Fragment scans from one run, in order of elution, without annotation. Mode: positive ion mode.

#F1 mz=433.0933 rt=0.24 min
(104.993,0.02); (177.014,0.05); (203.053,0.04); (267.045,0.22); (347.094,0.02); (365.105,1.00); (366.109,0.14); (367.111,0.03)

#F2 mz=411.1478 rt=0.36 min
(136.061,0.15); (189.002,0.04); (203.052,0.67); (204.059,0.05); (231.084,1.00); (232.084,0.06); (268.104,0.10)

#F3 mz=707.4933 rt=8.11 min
(184.075,0.05); (247.207,0.03); (291.233,0.04); (707.496,1.00)

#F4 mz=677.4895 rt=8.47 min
(184.073,0.03); (677.486,1.00)

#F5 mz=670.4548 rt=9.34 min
(575.515,0.09); (667.406,0.07); (668.412,0.05); (670.459,1.00)

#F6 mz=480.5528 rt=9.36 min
(479.270,0.13); (480.277,0.07); (480.552,1.00)

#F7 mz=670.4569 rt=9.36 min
(575.505,0.14); (667.414,0.10); (670.459,1.00)

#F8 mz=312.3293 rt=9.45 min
(88.078,0.12); (312.327,1.00)

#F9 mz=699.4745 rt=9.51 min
(184.069,0.09); (699.479,1.00)

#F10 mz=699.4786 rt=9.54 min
(698.982,0.03); (699.479,1.00)

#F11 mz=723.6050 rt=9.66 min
(184.073,0.21); (237.225,0.07); (239.239,0.06); (311.255,0.10); (313.278,0.06); (549.490,0.88); (550.493,0.42); (578.530,0.07); (579.531,0.17); (723.603,1.00)

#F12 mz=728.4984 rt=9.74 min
(184.074,1.00); (185.076,0.03); (547.468,0.03); (728.498,0.60)

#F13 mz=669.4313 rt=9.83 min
(151.148,0.03); (548.473,0.02); (575.502,0.10); (646.429,0.05); (646.924,0.03); (647.430,0.05); (667.400,0.12); (669.432,1.00)

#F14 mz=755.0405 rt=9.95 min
(125.001,0.02); (184.074,1.00); (185.077,0.03); (575.506,0.05)

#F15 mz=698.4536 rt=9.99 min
(120.965,0.03); (184.074,0.03); (262.250,0.04); (516.488,0.02); (575.511,0.02); (597.490,0.04); (675.454,0.06); (675.954,0.03); (695.452,0.03); (698.452,1.00)

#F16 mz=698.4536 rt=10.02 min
(417.237,0.03); (533.333,0.03); (575.501,0.06); (576.506,0.03); (597.499,0.04); (675.444,0.06); (675.949,0.07); (695.475,0.04); (696.471,0.03); (698.452,1.00)

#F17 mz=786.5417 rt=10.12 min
(120.967,0.03); (184.074,0.34); (185.079,0.04); (207.999,0.36); (577.523,0.06); (578.521,0.04); (603.539,0.13); (604.546,0.05); (784.513,0.05); (786.542,1.00)

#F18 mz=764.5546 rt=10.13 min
(184.074,0.06); (239.237,0.06); (265.252,0.06); (339.292,0.06); (352.286,0.07); (575.505,0.07); (576.508,0.22); (577.521,1.00); (578.525,0.47); (579.526,0.08)

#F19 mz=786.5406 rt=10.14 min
(184.074,0.23); (185.077,0.02); (207.998,0.17); (577.525,0.03); (578.526,0.03); (599.503,0.02); (603.535,0.08); (604.543,0.05); (784.512,0.03); (786.542,1.00)

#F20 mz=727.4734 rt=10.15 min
(87.045,0.02); (184.074,0.38); (185.074,0.01); (417.247,0.03); (547.469,0.03); (591.541,0.05); (704.458,0.04); (705.473,0.02); (727.473,1.00)

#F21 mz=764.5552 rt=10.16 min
(184.075,0.08); (265.254,0.06); (313.274,0.06); (339.290,0.06); (352.287,0.06); (575.507,0.06); (576.508,0.21); (577.521,1.00); (578.524,0.40); (579.528,0.08)

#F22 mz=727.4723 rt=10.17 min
(125.002,0.02); (184.074,0.46); (547.469,0.02); (589.524,0.02); (591.539,0.08); (704.485,0.04); (704.972,0.04); (705.476,0.02); (725.434,0.02); (727.473,1.00)

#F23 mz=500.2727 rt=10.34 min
(496.576,0.22); (497.579,1.00); (498.583,0.13)

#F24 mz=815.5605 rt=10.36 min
(117.092,0.02); (184.074,0.12); (291.218,0.01); (447.289,0.02); (505.339,0.01); (563.372,0.01); (621.418,0.01); (679.458,0.02); (813.495,0.01); (815.562,1.00)

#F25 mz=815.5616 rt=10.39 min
(157.105,0.02); (175.133,0.02); (184.074,0.22); (447.296,0.02); (563.375,0.02); (577.518,0.02); (621.409,0.02); (679.460,0.01); (795.549,0.02); (815.563,1.00)

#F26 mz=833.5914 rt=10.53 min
(117.091,0.15); (175.132,0.12); (389.249,0.13); (447.294,0.13); (505.338,0.09); (563.382,0.11); (577.521,1.00); (578.524,0.28); (679.469,0.09); (737.504,0.10)

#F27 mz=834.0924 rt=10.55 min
(117.091,0.12); (175.134,0.17); (186.124,0.09); (389.253,0.13); (447.294,0.14); (505.337,0.14); (563.377,0.12); (577.521,1.00); (578.524,0.33); (621.420,0.15)

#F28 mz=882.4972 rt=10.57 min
(104.106,0.05); (286.997,0.04); (303.988,0.07); (305.981,1.00); (306.981,0.17); (307.983,0.05); (577.526,0.05); (880.489,0.04); (882.497,0.50)

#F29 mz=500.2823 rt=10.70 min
(189.003,0.03); (495.569,0.03); (496.575,0.21); (497.507,0.03); (497.577,1.00); (498.587,0.10)

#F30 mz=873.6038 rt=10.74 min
(175.132,0.02); (186.123,0.02); (283.997,0.02); (447.299,0.02); (505.344,0.03); (577.527,0.02); (621.419,0.01); (737.502,0.02); (853.590,0.02); (873.602,1.00)

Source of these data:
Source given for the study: food metagenome
Mass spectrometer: maXis
Food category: food_source_complex
Extract: ethanol-water (19:1)
Material: Naan_Indian_flatbread
Setting: solid material, frozen
Method: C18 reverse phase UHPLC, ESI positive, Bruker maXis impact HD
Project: GFOP - Food - Beverage - Data set 1
